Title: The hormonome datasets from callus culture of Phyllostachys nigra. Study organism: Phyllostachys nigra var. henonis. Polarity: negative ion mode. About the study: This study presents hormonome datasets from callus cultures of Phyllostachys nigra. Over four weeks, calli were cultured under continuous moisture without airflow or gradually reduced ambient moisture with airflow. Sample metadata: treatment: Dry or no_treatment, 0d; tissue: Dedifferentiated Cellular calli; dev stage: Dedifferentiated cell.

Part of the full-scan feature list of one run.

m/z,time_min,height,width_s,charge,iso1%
137.020,7.98,1.3e3,2,-,-
140.986,7.99,3.4e4,2,-,-
140.986,8.00,3.5e4,7,-,-
137.036,8.01,3.2e3,9,-,-
137.061,8.03,7.3e3,6,-,-
141.050,8.04,2.7e5,6,-,-
137.097,8.06,7.9e2,6,-,-
137.043,8.07,1.9e3,3,-,-
141.031,8.09,2.9e3,2,-,-
140.986,8.12,3.4e4,2,-,-
137.024,8.13,3.4e5,9,-,-
141.092,8.17,1.4e4,7,-,-
137.044,8.19,2.0e3,6,-,-
140.986,8.19,3.7e4,4,-,-
137.061,8.23,3.8e3,8,-,-
136.991,8.28,1.4e3,7,-,-
137.097,8.29,3.0e3,5,-,-
141.092,8.30,1.3e4,10,-,-
141.050,8.34,4.5e3,2,-,-
141.056,8.38,4.1e4,7,-,-
137.004,8.41,8.5e2,4,-,-
137.036,8.42,3.0e3,21,-,-
140.986,8.43,3.3e4,6,-,-
137.049,8.47,1.2e3,6,-,-
140.986,8.47,3.0e4,3,-,-
137.052,8.49,1.0e3,3,-,-
141.050,8.50,3.2e3,3,-,-
137.061,8.51,2.2e3,5,-,-
141.002,8.52,5.7e3,8,-,-
140.986,8.54,3.5e4,3,-,-
137.004,8.57,1.3e3,8,-,-
137.097,8.58,1.1e3,5,-,-
141.092,8.62,1.7e4,7,-,-
141.038,8.62,3.4e3,5,-,-
137.024,8.69,9.4e4,5,-,-
347.161,8.72,5.9e4,3,-,-
349.050,8.73,3.9e3,2,-,-
347.118,8.74,2.6e4,4,-,-
349.058,8.74,2.7e3,3,-,-
347.007,8.77,1.6e3,5,-,-
349.115,8.78,1.4e4,9,-,-
349.224,8.79,2.7e4,11,-,-
347.172,8.81,2.8e5,5,-,-
349.187,8.83,1.1e5,5,-,-
349.177,8.85,2.0e4,7,-,-
347.161,8.86,5.7e4,5,-,-
347.089,8.86,8.9e3,12,-,-
349.151,8.88,2.3e5,9,-,-
347.099,8.92,4.6e3,10,-,-
347.078,8.94,3.3e3,16,-,-
348.970,8.96,9.2e3,4,-,-
347.191,9.03,1.4e5,5,-,-
349.163,9.06,2.5e6,4,-,-
347.227,9.07,1.2e4,5,-,-
349.223,9.10,6.8e4,7,-,-
347.115,9.13,9.7e4,5,-,-
347.146,9.17,1.1e3,2,-,-
349.104,9.18,3.9e4,4,-,-
347.125,9.21,3.3e4,14,-,-
347.163,9.22,7.0e3,5,-,-
349.094,9.22,1.4e6,5,-,-
347.227,9.24,1.1e4,5,-,-
349.115,9.26,8.7e3,4,-,-
347.007,9.26,1.5e3,4,-,-
346.962,9.29,4.5e3,6,-,-
347.146,9.29,2.4e3,3,-,-
349.051,9.31,4.2e3,4,-,-
346.995,9.32,8.8e4,47,-,-
347.198,9.34,4.5e3,4,-,-
347.145,9.35,5.4e3,3,-,-
347.099,9.39,5.3e3,9,-,-
349.131,9.41,9.4e3,9,-,-
347.126,9.42,2.7e5,5,-,-
349.141,9.42,3.1e4,6,-,-
347.135,9.43,4.8e5,4,-,-
347.198,9.47,5.2e3,4,-,-
349.214,9.48,2.0e3,9,-,-
174.020,9.54,1.8e3,43,-,-
174.049,9.54,8.9e2,3,-,-
179.046,9.54,1.5e3,9,-,-
179.083,9.57,1.8e3,6,-,-
179.088,9.65,9.2e4,5,-,-
179.014,9.66,2.3e4,54,-,-
179.119,9.71,3.7e3,6,-,-
174.049,9.72,1.2e3,9,-,-
179.065,9.72,6.3e2,4,-,-
179.091,9.74,7.4e2,3,-,-
179.108,9.79,1.6e3,17,-,-
174.049,9.79,6.8e2,2,-,-
179.046,9.82,2.6e3,17,-,-
174.085,9.85,1.0e5,5,-,-
178.978,9.86,2.4e4,38,-,-
174.122,9.89,1.0e4,5,-,-
174.097,9.93,2.4e3,6,-,-
174.049,9.95,1.2e3,10,-,-
179.083,10.02,1.7e3,27,-,-
179.035,10.08,1.6e5,8,-,-
179.048,10.12,8.7e4,6,-,-
174.096,10.13,7.5e2,2,-,-
174.041,10.14,2.3e3,22,-,-
174.097,10.18,7.0e2,2,-,-
179.108,10.19,1.4e3,22,-,-
179.010,10.20,1.0e4,64,-,-
178.994,10.25,3.8e3,119,-,-
179.056,10.26,5.8e3,48,-,-
179.119,10.28,4.9e3,3,-,-
174.097,10.31,2.9e3,7,-,-
174.049,10.35,1.1e3,10,-,-
179.056,10.36,4.9e3,5,-,-
179.065,10.39,5.9e2,2,-,-
174.122,10.40,6.5e3,6,-,-
179.072,10.45,3.4e4,9,-,-
179.066,10.48,9.2e2,2,-,-
179.041,10.49,6.3e2,2,-,-
179.083,10.50,1.4e3,5,-,-
174.049,10.56,1.0e3,9,-,-
179.087,10.62,7.8e5,5,-,-
174.085,10.65,5.1e4,6,-,-
178.999,10.65,3.3e3,119,-,-
174.110,10.68,1.6e3,4,-,-
174.056,10.74,2.0e4,6,-,-
179.108,10.82,1.5e3,14,-,-
179.021,10.84,1.1e3,2,-,-
174.020,10.85,1.8e3,20,-,-
179.056,10.91,5.7e3,50,-,-
179.083,10.91,1.1e3,12,-,-
174.049,10.96,1.3e3,17,-,-
179.071,11.02,4.1e5,8,-,-
174.110,11.03,3.1e3,6,-,-
174.122,11.06,2.0e4,6,-,-
179.061,11.07,1.4e3,9,-,-
179.087,11.07,8.4e2,5,-,-
174.085,11.12,2.5e4,8,-,-
179.014,11.12,1.6e4,29,-,-
174.077,11.17,1.0e4,6,-,-
179.046,11.19,2.3e3,11,-,-
179.071,11.23,3.8e5,7,-,-
174.122,11.23,1.9e4,12,-,-
178.978,11.26,2.6e4,28,-,-
174.049,11.35,1.2e3,4,-,-
179.024,11.35,2.5e3,3,-,-
179.035,11.40,9.4e5,6,-,-
174.077,11.41,7.5e2,3,-,-
174.020,11.42,1.6e3,29,-,-
179.046,11.44,3.5e3,4,-,-
179.108,11.46,1.4e3,6,-,-
179.046,11.47,2.3e3,2,-,-
263.087,11.53,5.8e3,3,-,-
263.035,11.53,3.3e3,2,-,-
262.993,11.53,1.4e3,2,-,-
269.114,11.54,1.5e3,4,-,-
263.112,11.55,4.5e3,7,-,-
269.059,11.66,9.7e2,3,-,-
263.093,11.67,5.2e4,5,-,-
262.993,11.70,1.5e3,2,-,-
263.104,11.73,1.3e4,11,-,-
269.249,11.73,2.1e3,19,-,-
269.129,11.75,1.3e3,3,-,-
262.993,11.77,1.3e3,3,-,-
269.115,11.78,1.2e3,6,-,-
269.088,11.79,7.7e3,25,-,-
263.140,11.83,2.6e3,8,-,-
263.041,11.84,1.3e3,2,-,-
269.059,11.84,3.1e3,7,-,-
269.005,11.84,1.2e3,5,-,-
269.151,11.85,2.3e3,5,-,-
263.050,11.87,1.6e3,2,-,-
263.035,11.91,3.2e3,14,-,-
269.006,11.92,1.2e3,3,-,-
269.159,11.93,1.3e3,4,-,-
263.124,11.95,4.4e3,5,-,-
269.124,11.95,1.7e3,4,-,-
262.993,11.95,1.3e3,4,-,-
269.060,11.97,1.0e3,3,-,-
269.046,11.99,1.3e3,3,-,-
263.041,12.00,1.3e3,3,-,-
263.056,12.02,6.1e3,11,-,-
269.176,12.03,5.5e3,11,-,-
263.093,12.05,2.6e4,16,-,-
269.167,12.08,7.3e3,5,-,-
269.249,12.08,2.3e3,11,-,-
263.069,12.09,2.4e3,8,-,-
269.067,12.09,6.8e3,6,-,-
269.093,12.14,1.8e4,4,-,-
263.129,12.14,5.7e4,5,-,-
269.115,12.15,4.2e3,6,-,-
269.103,12.20,2.4e5,6,-,-
263.087,12.21,9.5e3,7,-,-
263.035,12.26,3.2e3,10,-,-
269.176,12.30,1.6e4,6,-,-
269.123,12.31,8.5e3,5,-,-
269.023,12.33,1.7e3,4,-,-
269.130,12.33,1.6e3,3,-,-
263.150,12.34,2.1e4,5,-,-
269.059,12.36,2.9e3,4,-,-
269.093,12.40,7.5e4,5,-,-
263.050,12.41,1.6e3,5,-,-
269.159,12.43,8.7e4,4,-,-
263.104,12.47,5.5e5,5,-,-
268.980,12.48,1.6e3,2,-,-
269.151,12.49,9.5e3,6,-,-
263.140,12.52,3.5e3,7,-,-
269.067,12.54,6.9e3,6,-,-
269.115,12.55,1.1e3,2,-,-
269.115,12.61,1.5e3,3,-,-
263.093,12.61,9.3e5,4,-,-
269.249,12.65,1.8e3,10,-,-
269.123,12.65,2.3e3,9,-,-
263.069,12.69,7.1e3,6,-,-
269.150,12.71,1.6e4,5,-,-
263.041,12.71,1.7e3,2,-,-
269.059,12.72,2.9e3,5,-,-
263.140,12.76,1.2e3,4,-,-
263.150,12.79,5.6e3,6,-,-
269.158,12.81,1.4e3,5,-,-
263.077,12.83,1.5e4,6,-,-
263.129,12.88,4.7e4,4,-,-
269.151,12.89,2.7e3,6,-,-
269.123,12.90,3.9e3,6,-,-
263.177,12.90,3.7e3,4,-,-
263.140,12.90,3.1e3,4,-,-
269.176,12.92,6.1e4,5,-,-
263.041,12.95,1.8e3,4,-,-
269.103,12.97,5.4e4,6,-,-
269.130,12.97,1.5e4,4,-,-
263.177,13.05,1.7e3,2,-,-
269.166,13.07,1.1e6,5,-,-
269.175,13.12,5.1e4,7,-,-
263.129,13.13,1.1e6,5,-,-
263.041,13.16,2.6e3,10,-,-
269.025,13.17,2.6e3,5,-,-
269.140,13.20,2.7e5,6,-,-
263.025,13.21,4.4e3,5,-,-
263.105,13.24,1.3e4,12,-,-
269.059,13.25,1.9e3,6,-,-
269.088,13.27,1.2e4,102,-,-
263.041,13.29,1.7e3,2,-,-
262.993,13.29,1.2e3,3,-,-
268.999,13.29,7.3e4,5,-,-
263.035,13.31,1.6e3,7,-,-
269.123,13.32,4.9e3,6,-,-
269.151,13.32,2.3e3,6,-,-
263.041,13.34,1.6e3,4,-,-
263.140,13.35,1.4e3,4,-,-
269.068,13.36,6.6e3,5,-,-
269.115,13.38,6.4e3,10,-,-
262.993,13.38,1.5e3,3,-,-
269.176,13.38,4.5e4,5,-,-
269.159,13.40,1.6e4,7,-,-
269.212,13.41,6.7e3,179,-,-
263.069,13.43,4.7e3,5,-,-
263.035,13.45,1.5e3,3,-,-
269.123,13.46,1.9e3,3,-,-
263.140,13.46,1.5e3,8,-,-
269.067,13.50,1.8e3,2,-,-
268.999,13.55,2.6e4,6,-,-
262.993,13.55,1.2e3,5,-,-
269.081,13.56,4.0e3,6,-,-
269.249,13.56,1.6e3,5,-,-
263.140,13.57,1.1e3,2,-,-
269.151,13.57,2.1e3,4,-,-
263.041,13.59,1.7e3,4,-,-
263.140,13.62,1.4e3,3,-,-
269.176,13.66,3.5e4,5,-,-
269.115,13.68,5.5e3,9,-,-
262.988,13.74,1.3e4,5,-,-
268.998,13.75,1.7e3,3,-,-
269.123,13.75,1.3e3,5,-,-
269.094,13.76,4.4e3,4,-,-
269.151,13.76,2.6e3,4,-,-
263.149,13.77,3.9e3,9,-,-
269.005,13.78,1.4e3,8,-,-
263.049,13.80,1.5e3,4,-,-
263.165,13.80,8.9e2,2,-,-
269.067,13.82,1.4e3,4,-,-
263.140,13.82,2.1e3,16,-,-
269.082,13.87,8.3e4,5,-,-
269.176,13.88,3.2e4,10,-,-
263.041,13.90,1.3e3,5,-,-
269.067,13.91,1.8e3,8,-,-
263.035,13.91,1.6e3,3,-,-
269.035,13.92,2.1e3,4,-,-
269.005,13.96,1.0e3,4,-,-
269.123,13.98,2.7e3,12,-,-
269.094,13.99,2.0e3,4,-,-
262.934,13.99,9.6e2,3,-,-
263.041,14.00,1.5e3,9,-,-
269.059,14.02,3.8e3,5,-,-
263.035,14.06,1.5e3,4,-,-
263.140,14.08,2.8e3,7,-,-
268.999,14.09,1.2e4,6,-,-
269.249,14.11,1.4e3,2,-,-
269.159,14.12,1.9e3,6,-,-
263.056,14.14,2.0e3,10,-,-
263.087,14.15,5.6e3,4,-,-
269.082,14.16,1.5e3,4,-,-
269.249,14.18,2.1e3,3,-,-
263.069,14.18,1.2e3,5,-,-
269.006,14.20,1.3e3,6,-,-
269.025,14.20,1.0e3,3,-,-
268.999,14.22,1.2e3,3,-,-
262.993,14.23,1.9e3,14,-,-
263.035,14.24,1.5e3,4,-,-
269.176,14.29,3.0e5,6,-,-
262.935,14.30,1.4e3,4,-,-
269.249,14.32,1.5e3,2,-,-
263.104,14.34,2.1e4,5,-,-
263.035,14.36,1.7e3,2,-,-
263.041,14.38,1.6e3,3,-,-
269.017,14.39,2.1e3,4,-,-
269.032,14.39,2.1e3,5,-,-
269.130,14.41,2.6e3,3,-,-
262.993,14.42,9.0e2,5,-,-
263.006,14.44,3.3e4,5,-,-
269.067,14.45,3.8e3,7,-,-
263.140,14.45,9.2e3,5,-,-
269.123,14.47,2.5e3,6,-,-
268.999,14.47,2.4e3,8,-,-
263.041,14.48,1.4e3,3,-,-
269.082,14.49,1.5e3,8,-,-
269.249,14.49,1.3e3,2,-,-
209.056,14.54,1.5e3,2,-,-
209.155,14.55,9.9e2,2,-,-
214.072,14.55,1.2e3,3,-,-
214.036,14.56,7.5e2,5,-,-
208.985,14.58,1.8e3,6,-,-
209.101,14.59,1.5e3,6,-,-
214.072,14.60,1.2e3,3,-,-
209.155,14.61,1.2e3,5,-,-
214.117,14.63,3.5e5,5,-,-
209.094,14.65,7.5e3,42,-,-
209.077,14.67,1.6e3,4,-,-
209.013,14.67,1.5e3,9,-,-
209.101,14.68,1.2e3,3,-,-
214.145,14.70,5.0e6,6,-,-
209.067,14.76,1.0e4,43,-,-
209.056,14.76,1.5e3,22,-,-
209.013,14.82,1.3e3,3,-,-
214.062,14.84,1.9e3,5,-,-
214.072,14.85,8.3e2,5,-,-
209.005,14.88,6.3e3,42,-,-
214.003,14.89,2.2e3,9,-,-
209.101,14.92,6.2e4,6,-,-
214.109,14.95,1.0e5,7,-,-
209.013,14.99,1.1e3,10,-,-
214.072,15.02,1.2e3,6,-,-
214.039,15.04,1.0e3,2,-,-
209.057,15.08,1.5e3,9,-,-
209.082,15.11,2.2e4,11,-,-
214.117,15.17,1.1e5,6,-,-
209.102,15.19,3.5e3,3,-,-
209.107,15.20,1.5e4,3,-,-
214.149,15.20,4.8e5,5,-,-
209.135,15.21,5.0e3,2,-,-
209.119,15.24,4.9e6,6,-,-
214.072,15.31,1.1e3,4,-,-
214.145,15.35,1.5e4,8,-,-
208.985,15.35,1.2e3,5,-,-
214.072,15.39,9.7e2,5,-,-
214.091,15.44,2.0e3,4,-,-
214.150,15.45,1.5e4,6,-,-
209.013,15.47,1.4e3,10,-,-
214.080,15.50,1.0e3,4,-,-
214.091,15.54,2.1e3,3,-,-
209.057,15.55,1.5e3,14,-,-
209.101,15.56,9.9e2,5,-,-
209.058,15.62,1.8e3,11,-,-
214.072,15.63,1.0e3,2,-,-
208.985,15.68,1.5e3,3,-,-
214.154,15.70,1.7e3,18,-,-
214.072,15.70,1.3e3,3,-,-
208.985,15.76,1.5e3,4,-,-
214.080,15.76,9.6e2,3,-,-
214.072,15.76,8.8e2,3,-,-
209.155,15.78,1.2e3,8,-,-
209.013,15.81,1.2e3,7,-,-
214.036,15.85,1.0e3,10,-,-
209.013,15.86,1.5e3,5,-,-
213.952,15.90,7.1e2,3,-,-
214.072,15.91,1.4e3,4,-,-
209.101,15.94,5.0e4,6,-,-
214.003,15.94,1.9e3,29,-,-
209.013,15.99,1.1e3,4,-,-
214.182,16.00,1.2e3,3,-,-
209.057,16.00,1.2e3,3,-,-
214.153,16.00,1.7e3,9,-,-
214.036,16.00,8.5e2,4,-,-
214.072,16.03,8.1e2,4,-,-
209.072,16.11,1.6e4,6,-,-
214.036,16.12,1.0e3,3,-,-
209.101,16.14,9.5e4,7,-,-
209.082,16.15,3.6e5,6,-,-
214.109,16.17,3.3e3,15,-,-
209.014,16.19,1.1e3,3,-,-
209.020,16.24,9.7e2,2,-,-
214.153,16.24,3.8e3,10,-,-
209.155,16.25,2.5e3,7,-,-
214.036,16.36,6.6e2,2,-,-
209.013,16.37,1.4e3,10,-,-
214.003,16.42,1.9e3,15,-,-
